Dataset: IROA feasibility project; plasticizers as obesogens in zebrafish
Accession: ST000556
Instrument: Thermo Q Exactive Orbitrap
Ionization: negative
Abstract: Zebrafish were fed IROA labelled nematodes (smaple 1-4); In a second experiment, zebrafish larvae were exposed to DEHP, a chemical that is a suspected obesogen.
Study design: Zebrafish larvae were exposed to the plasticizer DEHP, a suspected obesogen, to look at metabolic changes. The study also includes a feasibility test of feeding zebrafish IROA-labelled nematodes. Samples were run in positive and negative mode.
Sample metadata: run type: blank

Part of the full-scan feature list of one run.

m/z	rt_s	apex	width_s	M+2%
646.858	1018	1.1e4	26	-
296.890	1018	3.7e4	28	-
308.917	1018	3.3e4	82	-
162.983	1018	7.9e4	119	-
406.866	1018	1.1e4	13	-
942.367	1018	1.0e4	20	-
491.180	1018	9.7e3	16	-
588.896	1019	2.4e4	29	-
141.924	1019	2.3e4	24	-
832.607	1019	2.3e4	75	-
208.014	1019	2.2e4	34	-
502.849	1019	1.3e4	6	-
138.020	1019	1.0e4	16	-
539.129	1019	9.8e3	3	-
816.573	1019	2.4e4	29	-
376.904	1019	2.1e4	24	-
82.971	1019	2.0e4	30	-
927.376	1019	1.8e4	28	-
137.967	1019	1.3e4	19	-
879.590	1019	5.7e4	9	-
444.892	1019	1.7e4	22	-
159.939	1019	1.2e4	4	-
118.924	1019	1.1e4	3	-
92.007	1020	5.7e4	7	-
442.892	1020	4.4e4	81	-
298.886	1020	2.4e4	27	-
484.881	1020	1.7e4	41	-
817.579	1020	1.2e4	14	-
228.994	1020	1.1e4	13	-
163.897	1020	9.9e3	5	-
568.839	1020	1.5e4	20	-
194.988	1020	1.2e4	22	-
162.055	1021	8.1e4	3	-
164.034	1021	7.8e4	2	-
136.039	1021	7.4e4	2	-
151.026	1021	7.2e4	2	-
126.031	1021	6.9e4	2	-
177.042	1021	6.4e4	4	-
140.047	1021	6.0e4	1	-
152.046	1021	5.9e4	2	-
215.069	1021	5.4e4	1	-
213.053	1021	5.1e4	2	-
187.074	1021	4.9e4	1	-
175.026	1021	4.0e4	2	-
199.037	1021	3.7e4	1	-
200.081	1021	3.2e4	1	-
190.037	1021	3.1e4	1	-
164.058	1021	3.1e4	1	-
177.078	1021	2.8e4	1	-
212.081	1021	2.8e4	1	-
112.028	1021	2.7e4	3	-
204.053	1021	2.6e4	1	-
191.057	1021	2.6e4	2	-
138.067	1021	2.3e4	1	-
189.053	1021	1.9e4	2	-
173.059	1021	7.8e4	2	-
184.051	1021	7.4e4	3	-
163.026	1021	7.1e4	2	-
175.051	1021	6.0e4	2	-
151.063	1021	5.4e4	1	-
213.090	1021	5.3e4	1	-
174.055	1021	4.4e4	4	-
137.023	1021	2.8e4	2	-
97.028	1021	2.8e4	1	-
189.065	1021	2.4e4	2	-
225.053	1021	2.1e4	2	-
162.043	1021	8.1e4	2	-
185.071	1021	7.1e4	4	-
223.073	1021	7.1e4	3	-
162.031	1021	6.1e4	2	-
196.050	1021	5.9e4	3	-
210.066	1021	5.9e4	2	-
187.062	1021	5.7e4	1	-
81.045	1021	4.8e4	9	-
184.026	1021	4.8e4	2	-
148.015	1021	4.7e4	4	-
224.069	1021	4.7e4	2	-
210.053	1021	4.6e4	2	-
212.058	1021	3.7e4	2	-
210.079	1021	3.7e4	2	-
186.054	1021	3.0e4	1	-
111.033	1021	2.7e4	2	-
250.085	1021	2.6e4	2	-
201.089	1021	1.5e4	2	-
81.009	1021	1.4e4	3	-
208.038	1021	1.3e4	1	-
248.069	1021	1.1e4	2	-
185.047	1022	7.9e4	2	-
198.078	1022	7.5e4	3	-
169.028	1022	7.1e4	2	-
96.009	1022	7.1e4	2	-
183.067	1022	6.9e4	3	-
206.047	1022	6.6e4	1	-
181.040	1022	6.3e4	2	-
183.031	1022	6.3e4	1	-
193.039	1022	6.3e4	1	-
198.042	1022	6.2e4	1	-
195.055	1022	6.2e4	3	-
152.013	1022	6.1e4	1	-
207.042	1022	6.0e4	2	-
193.027	1022	5.9e4	1	-
148.027	1022	5.6e4	3	-
189.042	1022	5.5e4	2	-
185.034	1022	4.8e4	2	-
194.035	1022	4.6e4	1	-
181.027	1022	4.5e4	1	-
197.047	1022	4.4e4	1	-
96.020	1022	4.3e4	3	-
169.015	1022	4.2e4	2	-
109.016	1022	4.1e4	2	-
129.016	1022	3.8e4	1	-
235.074	1022	3.3e4	1	-
173.083	1022	3.3e4	2	-
207.055	1022	2.6e4	1	-
171.019	1022	2.6e4	1	-
199.063	1022	2.6e4	2	-
209.069	1022	2.5e4	1	-
237.089	1022	1.3e4	2	-
222.066	1022	1.2e4	3	-
212.045	1022	9.8e3	1	-
84.022	1022	7.8e4	3	-
187.050	1022	7.0e4	2	-
164.047	1022	6.1e4	3	-
123.007	1022	5.8e4	2	-
179.057	1022	4.7e4	2	-
222.053	1022	3.7e4	2	-
238.085	1022	3.5e4	2	-
208.050	1022	3.0e4	3	-
227.069	1022	2.6e4	2	-
148.071	1022	2.3e4	2	-
203.058	1022	1.3e4	2	-
198.067	1022	5.7e4	3	-
225.089	1022	3.8e4	2	-
186.066	1022	3.0e4	2	-
176.046	1022	2.4e4	1	-
198.054	1022	2.8e4	2	-
212.068	1022	2.4e4	2	-
151.039	1022	2.3e4	1	-
98.012	1022	7.5e4	6	-
163.039	1022	2.5e4	4	-
160.070	1023	3.0e4	3	-
170.059	1023	6.5e4	4	-
197.071	1023	3.2e4	2	-
168.056	1023	7.7e4	1	-
152.939	1023	7.3e4	1	-
76.006	1023	6.5e4	4	-
148.945	1023	6.2e4	1	-
141.046	1023	6.1e4	2	-
193.051	1023	6.1e4	1	-
108.949	1023	6.1e4	1	-
221.059	1023	5.8e4	1	-
166.029	1023	5.8e4	2	-
155.049	1023	5.8e4	2	-
193.027	1023	5.7e4	1	-
180.044	1023	5.7e4	1	-
170.024	1023	5.7e4	2	-
109.942	1023	5.4e4	1	-
101.014	1023	5.3e4	1	-
133.945	1023	5.0e4	1	-
194.035	1023	4.9e4	1	-
182.035	1023	4.7e4	1	-
184.039	1023	4.5e4	2	-
158.055	1023	4.4e4	2	-
182.060	1023	4.4e4	1	-
109.934	1023	4.3e4	1	-
94.029	1023	4.2e4	1	-
124.944	1023	4.2e4	1	-
156.008	1023	3.7e4	2	-
174.031	1023	3.6e4	1	-
195.068	1023	3.6e4	1	-
108.028	1023	2.7e4	2	-
176.046	1023	2.5e4	1	-
74.003	1023	2.5e4	2	-
134.000	1023	2.4e4	3	-
81.004	1023	2.0e4	1	-
83.103	1024	2.2e4	2	-
92.117	1024	1.0e4	3	-
212.081	1024	9.0e3	1	-
93.045	1024	6.3e4	7	-
110.012	1024	3.6e4	3	-
83.005	1024	2.0e4	1	-
159.050	1024	1.6e4	1	-
132.016	1024	8.9e3	2	-
80.033	1025	2.4e4	3	-
98.024	1025	3.4e4	5	-
90.098	1025	1.6e4	5	-
166.041	1025	8.5e3	1	-
83.001	1025	2.7e4	6	-
112.023	1025	1.7e4	5	-
88.019	1025	1.4e4	3	-
110.025	1025	1.3e4	4	-
80.974	1026	4.2e4	8	-
76.006	1026	2.3e4	1	-
92.001	1026	1.1e4	1	-
277.980	1026	1.0e4	2	-
114.031	1026	2.0e4	4	-
151.039	1026	1.3e4	2	-
210.983	1026	1.1e4	1	-
98.007	1026	1.1e4	5	-
112.015	1026	4.1e4	6	-
